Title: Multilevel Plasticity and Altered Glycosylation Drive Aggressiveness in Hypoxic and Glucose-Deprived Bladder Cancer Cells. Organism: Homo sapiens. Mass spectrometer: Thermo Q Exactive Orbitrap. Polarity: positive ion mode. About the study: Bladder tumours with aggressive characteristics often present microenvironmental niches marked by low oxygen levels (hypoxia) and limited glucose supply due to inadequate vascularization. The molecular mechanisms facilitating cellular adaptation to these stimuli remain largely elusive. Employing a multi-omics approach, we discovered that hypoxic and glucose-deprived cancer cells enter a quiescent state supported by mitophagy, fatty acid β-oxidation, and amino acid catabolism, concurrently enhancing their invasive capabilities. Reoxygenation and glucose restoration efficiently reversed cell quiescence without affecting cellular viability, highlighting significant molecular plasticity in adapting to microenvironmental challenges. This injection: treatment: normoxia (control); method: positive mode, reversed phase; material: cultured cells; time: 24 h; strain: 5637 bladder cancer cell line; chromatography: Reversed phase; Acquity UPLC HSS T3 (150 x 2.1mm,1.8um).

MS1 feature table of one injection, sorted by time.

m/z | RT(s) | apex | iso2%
124.076 | 831 | 4.0e4 | -
790.571 | 833 | 1.2e5 | -
585.546 | 833 | 8.3e4 | -
109.084 | 833 | 5.5e4 | -
139.061 | 833 | 5.3e4 | -
664.527 | 833 | 5.1e4 | -
90.075 | 833 | 3.8e4 | -
571.430 | 834 | 7.6e4 | -
150.043 | 834 | 5.8e4 | -
628.512 | 834 | 5.5e4 | -
619.529 | 834 | 4.8e4 | -
166.049 | 834 | 4.5e4 | -
136.032 | 835 | 1.7e5 | -
495.475 | 835 | 5.4e4 | -
170.154 | 835 | 4.2e4 | -
123.081 | 837 | 5.5e4 | -
174.120 | 837 | 5.1e4 | -
617.473 | 837 | 4.7e4 | -
520.517 | 838 | 5.6e4 | -
593.514 | 838 | 4.8e4 | -
482.405 | 838 | 4.3e4 | -
527.403 | 839 | 8.8e4 | -
174.091 | 839 | 6.1e4 | -
420.319 | 839 | 5.3e4 | -
128.143 | 839 | 4.3e4 | -
534.458 | 841 | 7.1e4 | -
818.603 | 841 | 6.2e4 | -
908.234 | 841 | 5.1e4 | -
784.582 | 842 | 3.5e5 | -
606.527 | 842 | 2.3e5 | -
164.126 | 842 | 4.9e4 | -
168.138 | 842 | 4.8e4 | -
500.425 | 842 | 4.7e4 | -
644.541 | 842 | 4.5e4 | -
532.517 | 842 | 4.3e4 | -
270.315 | 843 | 4.8e4 | -
606.475 | 843 | 3.5e4 | -
595.530 | 845 | 9.8e4 | -
690.540 | 845 | 8.8e4 | -
505.389 | 845 | 6.9e4 | -
177.102 | 845 | 5.5e4 | -
548.545 | 845 | 5.5e4 | -
85.085 | 845 | 4.7e4 | -
451.413 | 845 | 4.2e4 | -
171.099 | 845 | 4.0e4 | -
702.212 | 846 | 7.8e4 | -
176.135 | 847 | 6.4e4 | -
634.556 | 847 | 5.5e4 | -
121.065 | 847 | 4.9e4 | -
904.587 | 847 | 4.7e4 | -
561.559 | 847 | 4.6e4 | -
126.066 | 847 | 4.1e4 | -
136.038 | 849 | 2.7e5 | -
121.966 | 849 | 5.2e4 | -
447.347 | 849 | 4.8e4 | -
344.228 | 849 | 4.2e4 | -
161.132 | 850 | 4.3e4 | -
632.542 | 851 | 1.1e5 | -
574.555 | 851 | 4.6e4 | -
136.005 | 853 | 3.4e5 | -
785.586 | 853 | 1.9e5 | -
576.526 | 853 | 1.7e5 | -
748.525 | 853 | 1.0e5 | -
565.537 | 853 | 7.1e4 | -
768.549 | 853 | 5.6e4 | -
493.460 | 853 | 4.7e4 | -
442.440 | 853 | 4.1e4 | -
498.410 | 853 | 3.6e4 | -
564.526 | 854 | 1.8e5 | -
118.086 | 854 | 1.2e5 | -
90.092 | 854 | 5.1e4 | -
125.060 | 854 | 4.8e4 | -
136.017 | 856 | 3.6e5 | -
150.086 | 856 | 5.8e4 | -
89.060 | 856 | 4.7e4 | -
481.460 | 856 | 4.6e4 | -
137.132 | 856 | 4.2e4 | -
463.413 | 856 | 4.1e4 | -
229.199 | 856 | 3.8e4 | -
549.429 | 857 | 4.9e4 | -
214.016 | 857 | 4.7e4 | -
749.529 | 857 | 4.6e4 | -
482.405 | 857 | 4.3e4 | -
174.091 | 858 | 5.4e4 | -
698.554 | 860 | 9.6e4 | -
613.536 | 860 | 6.5e4 | -
536.544 | 860 | 4.7e4 | -
719.540 | 860 | 4.7e4 | -
772.615 | 861 | 6.5e4 | -
622.556 | 861 | 4.7e4 | -
166.049 | 861 | 4.6e4 | -
599.522 | 862 | 2.9e5 | -
717.560 | 862 | 7.2e4 | -
174.136 | 862 | 5.0e4 | -
240.180 | 862 | 4.5e4 | -
554.499 | 862 | 3.7e4 | -
586.509 | 864 | 3.2e5 | -
594.527 | 864 | 2.5e5 | -
560.545 | 864 | 5.6e4 | -
619.529 | 864 | 5.3e4 | -
116.071 | 864 | 5.1e4 | -
170.154 | 864 | 4.9e4 | -
495.475 | 864 | 4.7e4 | -
532.517 | 864 | 4.7e4 | -
136.038 | 865 | 2.4e5 | -
663.453 | 865 | 8.2e4 | -
593.514 | 865 | 5.7e4 | -
174.066 | 865 | 5.3e4 | -
601.498 | 865 | 4.7e4 | -
134.060 | 865 | 4.5e4 | -
904.587 | 865 | 4.4e4 | -
150.043 | 866 | 5.1e4 | -
565.443 | 866 | 5.0e4 | -
174.120 | 866 | 4.9e4 | -
154.123 | 866 | 4.7e4 | -
586.557 | 868 | 8.3e4 | -
684.560 | 868 | 7.4e4 | -
909.234 | 868 | 4.8e4 | -
471.475 | 868 | 4.7e4 | -
129.110 | 868 | 4.3e4 | -
171.138 | 869 | 5.3e4 | -
634.557 | 869 | 4.6e4 | -
136.982 | 869 | 4.1e4 | -
128.143 | 869 | 3.7e4 | -
479.444 | 870 | 4.0e4 | -
640.535 | 872 | 6.8e4 | -
482.405 | 872 | 4.5e4 | -
150.043 | 873 | 5.3e4 | -
242.284 | 873 | 3.8e4 | -
552.484 | 874 | 6.0e4 | -
664.456 | 874 | 4.2e4 | -
469.460 | 876 | 5.9e4 | -
508.459 | 876 | 5.1e4 | -
565.443 | 876 | 5.0e4 | -
186.222 | 876 | 4.5e4 | -
720.586 | 877 | 6.4e4 | -
625.536 | 877 | 6.0e4 | -
110.060 | 877 | 5.6e4 | -
637.535 | 877 | 5.5e4 | -
151.112 | 877 | 5.5e4 | -
270.315 | 877 | 4.9e4 | -
116.071 | 877 | 4.8e4 | -
302.144 | 877 | 4.7e4 | -
484.394 | 877 | 4.4e4 | -
172.115 | 878 | 5.0e4 | -
493.460 | 878 | 4.8e4 | -
908.234 | 878 | 4.7e4 | -
488.395 | 880 | 6.2e4 | -
130.043 | 880 | 5.9e4 | -
178.159 | 880 | 4.8e4 | -
90.075 | 880 | 3.8e4 | -
344.228 | 880 | 3.7e4 | -
131.069 | 880 | 3.6e4 | -
281.165 | 880 | 3.5e4 | -
134.097 | 881 | 8.2e4 | -
609.545 | 881 | 6.3e4 | -
175.081 | 881 | 4.6e4 | -
548.546 | 882 | 4.7e4 | -
612.522 | 882 | 4.7e4 | -
171.099 | 882 | 4.4e4 | -
136.005 | 884 | 2.7e5 | -
195.065 | 884 | 5.0e4 | -
178.032 | 884 | 4.8e4 | -
128.143 | 884 | 3.8e4 | -
130.164 | 885 | 5.3e4 | -
520.462 | 885 | 4.7e4 | -
91.055 | 885 | 3.6e4 | -
148.112 | 887 | 5.6e4 | -
605.531 | 887 | 4.0e4 | -
283.175 | 887 | 4.0e4 | -
593.531 | 888 | 6.4e4 | -
538.162 | 888 | 4.9e4 | -
560.547 | 888 | 4.8e4 | -
512.476 | 888 | 4.6e4 | -
174.189 | 888 | 4.6e4 | -
810.596 | 889 | 2.3e5 | -
692.557 | 889 | 6.8e4 | -
139.075 | 889 | 5.9e4 | -
121.966 | 889 | 5.0e4 | -
574.555 | 889 | 4.9e4 | -
517.498 | 889 | 4.6e4 | -
481.460 | 889 | 4.4e4 | -
153.127 | 889 | 3.8e4 | -
136.040 | 891 | 2.0e5 | -
608.543 | 891 | 1.5e5 | -
716.557 | 891 | 1.4e5 | -
744.588 | 891 | 8.9e4 | -
150.043 | 891 | 5.2e4 | -
214.126 | 891 | 5.0e4 | -
775.601 | 891 | 4.6e4 | -
644.541 | 891 | 4.5e4 | -
161.132 | 891 | 4.5e4 | -
123.081 | 891 | 4.5e4 | -
189.110 | 891 | 4.4e4 | -
463.413 | 891 | 3.9e4 | -
836.611 | 892 | 6.1e4 | -
617.473 | 892 | 4.6e4 | -
580.462 | 892 | 4.5e4 | -
910.235 | 892 | 4.1e4 | -
174.091 | 893 | 6.2e4 | -
137.107 | 893 | 5.5e4 | -
111.117 | 893 | 5.4e4 | -
471.475 | 893 | 4.1e4 | -
166.049 | 895 | 5.0e4 | -
602.497 | 895 | 4.6e4 | -
127.062 | 895 | 4.6e4 | -
515.484 | 895 | 4.4e4 | -
171.099 | 895 | 4.2e4 | -
130.154 | 895 | 3.5e4 | -
135.978 | 896 | 3.0e5 | -
596.543 | 896 | 1.9e5 | -
529.443 | 896 | 5.2e4 | -
495.457 | 896 | 5.0e4 | -
633.504 | 896 | 4.9e4 | -
728.518 | 896 | 4.9e4 | -
532.487 | 896 | 4.5e4 | -
90.092 | 896 | 4.2e4 | -
748.580 | 896 | 3.7e4 | -
213.023 | 897 | 5.0e4 | -
622.557 | 899 | 4.2e4 | -
719.576 | 900 | 1.1e5 | -
610.557 | 900 | 5.8e4 | -
628.513 | 900 | 5.2e4 | -
745.592 | 900 | 4.6e4 | -
242.284 | 900 | 3.6e4 | -
136.009 | 901 | 7.3e4 | -
577.537 | 903 | 6.6e4 | -
110.060 | 903 | 5.2e4 | -
103.095 | 903 | 4.5e4 | -
344.227 | 903 | 3.6e4 | -
811.601 | 904 | 1.2e5 | -
161.096 | 904 | 7.1e4 | -
136.004 | 905 | 2.3e5 | -
136.041 | 905 | 1.4e5 | -
862.621 | 905 | 1.2e5 | -
125.060 | 905 | 5.1e4 | -
199.169 | 905 | 4.9e4 | -
621.544 | 905 | 4.7e4 | -
482.405 | 905 | 3.7e4 | -
630.526 | 907 | 1.1e5 | -
571.544 | 907 | 7.0e4 | -
536.544 | 907 | 5.0e4 | -
229.199 | 907 | 4.7e4 | -
150.043 | 908 | 4.9e4 | -
532.517 | 908 | 4.7e4 | -
174.136 | 908 | 4.5e4 | -
206.117 | 908 | 3.9e4 | -
85.085 | 910 | 5.8e4 | -
154.123 | 910 | 4.6e4 | -
153.091 | 910 | 4.0e4 | -
127.112 | 911 | 6.2e4 | -
128.082 | 911 | 3.9e4 | -
534.458 | 912 | 5.0e4 | -
317.115 | 912 | 4.6e4 | -
89.060 | 912 | 4.6e4 | -
270.315 | 912 | 4.5e4 | -
549.429 | 912 | 4.1e4 | -
136.034 | 914 | 6.4e4 | -
553.536 | 914 | 4.6e4 | -
105.070 | 914 | 3.9e4 | -
136.065 | 915 | 2.3e5 | -
137.132 | 915 | 4.6e4 | -
155.107 | 915 | 4.2e4 | -
163.112 | 916 | 7.3e4 | -
121.065 | 916 | 5.8e4 | -
136.036 | 916 | 5.4e4 | -
538.162 | 916 | 4.6e4 | -
512.476 | 918 | 6.0e4 | -
812.610 | 918 | 5.4e4 | -
283.175 | 918 | 4.6e4 | -
628.512 | 918 | 4.2e4 | -
135.981 | 919 | 3.0e5 | -
835.601 | 919 | 7.9e4 | -
598.558 | 919 | 7.6e4 | -
172.153 | 919 | 5.5e4 | -
622.556 | 919 | 5.4e4 | -
177.102 | 919 | 4.8e4 | -
760.218 | 919 | 4.2e4 | -
532.487 | 919 | 3.7e4 | -
136.017 | 920 | 3.6e5 | -
81.394 | 920 | 4.9e4 | -
637.535 | 920 | 4.6e4 | -
818.603 | 920 | 4.0e4 | -
124.076 | 920 | 3.9e4 | -
708.543 | 922 | 9.9e4 | -
143.106 | 922 | 5.2e4 | -
436.393 | 922 | 5.0e4 | -
111.117 | 922 | 4.5e4 | -
517.497 | 922 | 4.3e4 | -
149.060 | 923 | 5.3e4 | -
135.013 | 923 | 5.1e4 | -
137.060 | 923 | 4.9e4 | -
199.169 | 923 | 4.8e4 | -
613.536 | 923 | 4.6e4 | -
103.095 | 923 | 4.1e4 | -
721.555 | 923 | 4.0e4 | -
1024.673 | 924 | 9.3e4 | -
670.467 | 924 | 7.2e4 | -
150.043 | 924 | 4.6e4 | -
193.159 | 924 | 3.8e4 | -
136.005 | 926 | 2.0e5 | -
908.234 | 926 | 5.1e4 | -
172.115 | 926 | 4.6e4 | -
677.690 | 926 | 4.3e4 | -
612.523 | 926 | 4.2e4 | -
291.253 | 926 | 4.1e4 | -
153.127 | 926 | 4.0e4 | -
136.013 | 927 | 2.3e5 | -
136.031 | 927 | 1.9e5 | -
767.575 | 927 | 5.3e4 | -
834.598 | 928 | 1.4e5 | -
199.130 | 930 | 3.3e5 | -
171.099 | 930 | 3.0e5 | -
413.266 | 930 | 2.1e5 | -
271.188 | 930 | 1.7e5 | -
165.114 | 931 | 2.8e5 | -
132.081 | 931 | 2.6e5 | -
125.082 | 931 | 2.3e5 | -
305.157 | 931 | 2.3e5 | -
161.107 | 931 | 1.9e5 | -
128.082 | 932 | 3.6e5 | -
171.006 | 932 | 3.2e5 | -
434.852 | 932 | 2.7e5 | -
232.928 | 932 | 2.6e5 | -
453.889 | 932 | 2.5e5 | -
88.113 | 932 | 2.5e5 | -
90.092 | 932 | 2.3e5 | -
273.955 | 932 | 2.3e5 | -
110.521 | 932 | 2.0e5 | -
427.838 | 932 | 2.0e5 | -
259.937 | 932 | 2.0e5 | -
140.996 | 932 | 1.6e5 | -
496.822 | 932 | 1.5e5 | -
344.228 | 932 | 1.3e5 | -
452.852 | 932 | 1.1e5 | -
155.505 | 932 | 1.1e5 | -
128.143 | 932 | 1.0e5 | -
127.073 | 932 | 9.6e4 | -
564.809 | 932 | 9.1e4 | -
71.953 | 932 | 9.1e4 | -
186.044 | 932 | 8.8e4 | -
137.998 | 934 | 3.3e5 | -
96.972 | 934 | 2.5e5 | -
186.981 | 934 | 2.3e5 | -
233.915 | 934 | 2.3e5 | -
428.835 | 934 | 2.1e5 | -
215.125 | 934 | 1.6e5 | -
416.849 | 934 | 1.5e5 | -
300.202 | 934 | 1.3e5 | -
236.907 | 934 | 1.3e5 | -
168.980 | 934 | 1.1e5 | -
143.959 | 934 | 9.6e4 | -
196.004 | 934 | 9.2e4 | -
127.954 | 934 | 9.0e4 | -
173.929 | 934 | 7.8e4 | -
157.084 | 935 | 3.3e5 | -
158.986 | 935 | 2.3e5 | -
92.523 | 935 | 1.7e5 | -
338.870 | 935 | 1.6e5 | -
326.884 | 935 | 1.6e5 | -
311.909 | 935 | 1.4e5 | -
209.946 | 935 | 1.1e5 | -
285.858 | 935 | 1.0e5 | -
112.018 | 936 | 3.5e5 | -
129.052 | 936 | 2.4e5 | -
117.960 | 936 | 2.4e5 | -
99.513 | 936 | 2.3e5 | -
162.984 | 936 | 2.2e5 | -
192.976 | 936 | 2.1e5 | -
123.955 | 936 | 2.0e5 | -
243.922 | 936 | 2.0e5 | -
93.504 | 936 | 1.8e5 | -
286.855 | 936 | 1.6e5 | -
94.547 | 936 | 1.6e5 | -
270.882 | 936 | 1.6e5 | -
171.985 | 936 | 1.5e5 | -
102.510 | 936 | 1.5e5 | -
121.040 | 936 | 1.4e5 | -
115.016 | 936 | 1.4e5 | -
269.921 | 936 | 1.4e5 | -
327.881 | 936 | 1.4e5 | -
125.954 | 936 | 1.3e5 | -
139.050 | 936 | 1.3e5 | -
164.981 | 936 | 1.3e5 | -
116.015 | 936 | 1.2e5 | -
102.062 | 936 | 1.2e5 | -
279.911 | 936 | 1.2e5 | -
155.054 | 936 | 1.1e5 | -
95.502 | 936 | 9.2e4 | -
200.996 | 936 | 8.9e4 | -
196.017 | 937 | 3.0e5 | -
103.956 | 937 | 2.5e5 | -
114.017 | 937 | 2.5e5 | -
241.068 | 937 | 2.3e5 | -
149.953 | 937 | 2.3e5 | -
124.044 | 937 | 2.2e5 | -
327.918 | 937 | 2.2e5 | -
155.987 | 937 | 1.7e5 | -
154.996 | 937 | 1.7e5 | -
130.492 | 937 | 1.5e5 | -
